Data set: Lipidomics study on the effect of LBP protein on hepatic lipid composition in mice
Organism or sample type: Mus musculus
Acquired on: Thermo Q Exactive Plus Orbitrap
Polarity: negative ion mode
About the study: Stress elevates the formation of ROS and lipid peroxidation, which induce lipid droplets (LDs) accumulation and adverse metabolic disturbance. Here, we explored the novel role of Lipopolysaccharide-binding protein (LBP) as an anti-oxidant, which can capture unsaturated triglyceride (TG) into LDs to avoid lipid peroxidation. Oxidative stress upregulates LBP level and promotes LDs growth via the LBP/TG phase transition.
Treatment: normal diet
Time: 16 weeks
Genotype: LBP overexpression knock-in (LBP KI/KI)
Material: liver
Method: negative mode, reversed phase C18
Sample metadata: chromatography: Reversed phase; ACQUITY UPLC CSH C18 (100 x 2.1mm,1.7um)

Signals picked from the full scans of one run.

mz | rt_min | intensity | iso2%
835.549 | 5.94 | 4.5e4 | -
514.815 | 5.96 | 4.4e4 | -
247.808 | 5.98 | 1.5e5 | -
588.687 | 5.98 | 8.7e4 | -
586.685 | 5.98 | 3.8e4 | -
276.797 | 6.00 | 1.7e5 | -
786.838 | 6.00 | 3.9e4 | -
227.163 | 6.00 | 3.7e4 | -
646.853 | 6.03 | 3.9e4 | -
834.546 | 6.05 | 9.5e4 | -
734.762 | 6.05 | 4.0e4 | -
590.443 | 6.07 | 6.0e4 | -
673.390 | 6.09 | 1.5e5 | -
307.854 | 6.09 | 7.8e4 | -
336.856 | 6.09 | 6.8e4 | -
791.482 | 6.09 | 6.1e4 | -
741.377 | 6.09 | 5.4e4 | -
375.841 | 6.09 | 5.3e4 | -
232.930 | 6.09 | 4.8e4 | -
608.807 | 6.09 | 4.2e4 | -
412.849 | 6.09 | 4.0e4 | -
386.857 | 6.12 | 5.1e4 | -
253.143 | 6.12 | 4.5e4 | -
809.363 | 6.12 | 3.8e4 | -
330.919 | 6.16 | 5.8e4 | -
582.807 | 6.16 | 4.5e4 | -
534.884 | 6.16 | 3.8e4 | -
495.843 | 6.18 | 4.2e4 | -
792.791 | 6.18 | 3.9e4 | -
841.498 | 6.21 | 1.4e5 | -
560.882 | 6.23 | 4.8e4 | -
498.912 | 6.25 | 6.2e4 | -
734.825 | 6.25 | 5.6e4 | -
215.024 | 6.25 | 4.4e4 | -
879.497 | 6.27 | 4.9e4 | -
411.878 | 6.27 | 4.7e4 | -
913.577 | 6.27 | 4.3e4 | -
283.153 | 6.27 | 3.7e4 | -
915.595 | 6.30 | 1.0e5 | -
283.262 | 6.30 | 9.7e4 | -
961.599 | 6.30 | 8.9e4 | -
375.875 | 6.30 | 8.0e4 | -
867.512 | 6.30 | 6.2e4 | -
512.875 | 6.32 | 5.1e4 | -
740.779 | 6.32 | 4.7e4 | -
614.826 | 6.32 | 4.1e4 | -
398.884 | 6.32 | 3.7e4 | -
602.443 | 6.34 | 1.8e5 | -
579.387 | 6.34 | 1.6e5 | -
560.432 | 6.34 | 1.2e5 | -
708.824 | 6.34 | 6.3e4 | -
650.799 | 6.34 | 5.4e4 | -
572.850 | 6.36 | 1.1e5 | -
634.821 | 6.36 | 9.2e4 | -
885.485 | 6.36 | 7.9e4 | -
754.820 | 6.36 | 5.0e4 | -
472.914 | 6.36 | 4.5e4 | -
523.086 | 6.36 | 4.2e4 | -
470.869 | 6.36 | 4.1e4 | -
539.135 | 6.36 | 3.7e4 | -
588.834 | 6.39 | 7.2e4 | -
786.776 | 6.39 | 4.3e4 | -
249.962 | 6.39 | 4.0e4 | -
923.499 | 6.43 | 6.4e4 | -
582.816 | 6.43 | 4.6e4 | -
433.870 | 6.46 | 6.3e4 | -
225.148 | 6.46 | 4.3e4 | -
505.329 | 6.50 | 1.8e5 | -
587.236 | 6.50 | 9.7e4 | -
332.919 | 6.50 | 6.2e4 | -
506.858 | 6.50 | 5.2e4 | -
322.902 | 6.52 | 1.6e5 | -
718.851 | 6.52 | 8.1e4 | -
832.533 | 6.54 | 8.7e4 | -
588.687 | 6.54 | 7.5e4 | -
214.992 | 6.54 | 4.8e4 | -
215.986 | 6.54 | 4.1e4 | -
258.914 | 6.57 | 2.4e5 | -
472.830 | 6.57 | 2.1e5 | -
307.854 | 6.57 | 1.7e5 | -
540.817 | 6.57 | 1.3e5 | -
221.840 | 6.57 | 3.9e4 | -
724.804 | 6.59 | 6.1e4 | -
656.819 | 6.61 | 7.3e4 | -
265.949 | 6.61 | 3.7e4 | -
718.785 | 6.64 | 5.5e4 | -
867.511 | 6.66 | 1.0e5 | -
793.497 | 6.66 | 9.7e4 | -
392.835 | 6.66 | 3.7e4 | -
666.775 | 6.68 | 4.6e4 | -
379.080 | 6.68 | 3.7e4 | -
609.517 | 6.70 | 1.2e5 | -
691.424 | 6.70 | 1.1e5 | -
854.491 | 6.70 | 8.3e4 | -
702.807 | 6.70 | 7.9e4 | -
843.512 | 6.70 | 5.9e4 | -
626.507 | 6.70 | 5.1e4 | -
515.893 | 6.70 | 4.9e4 | -
786.838 | 6.70 | 4.4e4 | -
654.803 | 6.70 | 3.7e4 | -
279.855 | 6.73 | 6.6e4 | -
582.805 | 6.73 | 4.2e4 | -
530.863 | 6.75 | 2.2e5 | -
650.864 | 6.75 | 1.3e5 | -
488.890 | 6.75 | 8.6e4 | -
604.807 | 6.75 | 6.1e4 | -
594.851 | 6.75 | 5.1e4 | -
271.153 | 6.75 | 3.7e4 | -
236.927 | 6.75 | 3.7e4 | -
245.101 | 6.75 | 3.7e4 | -
556.877 | 6.77 | 9.4e4 | -
453.923 | 6.77 | 5.2e4 | -
532.863 | 6.77 | 5.0e4 | -
364.874 | 6.77 | 4.5e4 | -
464.876 | 6.77 | 4.4e4 | -
574.846 | 6.77 | 3.9e4 | -
550.167 | 6.77 | 3.8e4 | -
523.085 | 6.77 | 3.7e4 | -
574.448 | 6.79 | 2.4e5 | -
779.202 | 6.79 | 4.4e4 | -
307.854 | 6.82 | 1.4e5 | -
336.856 | 6.82 | 1.3e5 | -
769.498 | 6.82 | 1.3e5 | -
239.947 | 6.82 | 1.1e5 | -
225.895 | 6.82 | 1.0e5 | -
260.770 | 6.82 | 5.8e4 | -
328.901 | 6.82 | 3.7e4 | -
497.861 | 6.82 | 3.7e4 | -
371.898 | 6.84 | 1.0e5 | -
905.512 | 6.84 | 5.9e4 | -
776.811 | 6.84 | 4.2e4 | -
215.986 | 6.84 | 4.2e4 | -
598.790 | 6.84 | 3.7e4 | -
923.486 | 6.86 | 5.1e4 | -
580.862 | 6.86 | 4.6e4 | -
430.925 | 6.88 | 8.6e4 | -
215.024 | 6.88 | 4.1e4 | -
294.951 | 6.91 | 1.4e5 | -
770.796 | 6.91 | 4.5e4 | -
438.871 | 6.91 | 4.3e4 | -
325.904 | 6.91 | 4.2e4 | -
462.875 | 6.93 | 2.6e5 | -
238.930 | 6.93 | 1.2e5 | -
536.819 | 6.95 | 6.1e4 | -
511.849 | 6.95 | 5.0e4 | -
618.474 | 6.97 | 2.2e5 | -
574.448 | 6.97 | 2.1e5 | -
586.685 | 6.97 | 5.6e4 | -
276.797 | 7.00 | 2.1e5 | -
830.493 | 7.00 | 6.9e4 | -
604.868 | 7.00 | 6.4e4 | -
724.868 | 7.00 | 5.7e4 | -
506.858 | 7.00 | 4.3e4 | -
324.252 | 7.00 | 4.2e4 | -
236.013 | 7.00 | 4.2e4 | -
672.855 | 7.00 | 3.9e4 | -
640.838 | 7.02 | 7.9e4 | -
443.862 | 7.02 | 7.3e4 | -
792.791 | 7.02 | 5.4e4 | -
452.844 | 7.04 | 5.8e4 | -
587.686 | 7.04 | 4.1e4 | -
472.830 | 7.06 | 1.9e5 | -
262.767 | 7.06 | 1.4e5 | -
375.841 | 7.06 | 1.4e5 | -
239.948 | 7.06 | 1.3e5 | -
260.770 | 7.06 | 1.3e5 | -
443.828 | 7.06 | 1.2e5 | -
225.958 | 7.06 | 8.7e4 | -
608.805 | 7.06 | 6.2e4 | -
507.872 | 7.06 | 6.1e4 | -
233.929 | 7.06 | 5.4e4 | -
390.868 | 7.06 | 5.0e4 | -
316.873 | 7.09 | 6.8e4 | -
566.899 | 7.09 | 4.8e4 | -
284.193 | 7.09 | 3.7e4 | -
923.485 | 7.11 | 1.6e5 | -
468.893 | 7.11 | 1.1e5 | -
728.807 | 7.11 | 6.9e4 | -
393.891 | 7.11 | 6.0e4 | -
209.116 | 7.11 | 4.8e4 | -
460.327 | 7.11 | 4.3e4 | -
363.940 | 7.11 | 3.9e4 | -
472.914 | 7.11 | 3.7e4 | -
598.850 | 7.13 | 1.5e5 | -
470.869 | 7.13 | 4.4e4 | -
560.882 | 7.13 | 4.2e4 | -
253.143 | 7.13 | 3.7e4 | -
822.524 | 7.16 | 1.6e5 | -
458.876 | 7.16 | 8.6e4 | -
578.865 | 7.16 | 8.5e4 | -
862.576 | 7.16 | 6.8e4 | -
786.838 | 7.16 | 4.6e4 | -
513.376 | 7.16 | 4.6e4 | -
872.539 | 7.18 | 1.0e5 | -
666.837 | 7.18 | 8.8e4 | -
400.906 | 7.18 | 8.5e4 | -
851.543 | 7.18 | 6.0e4 | -
214.998 | 7.20 | 1.1e5 | -
662.836 | 7.20 | 4.8e4 | -
262.136 | 7.20 | 3.7e4 | -
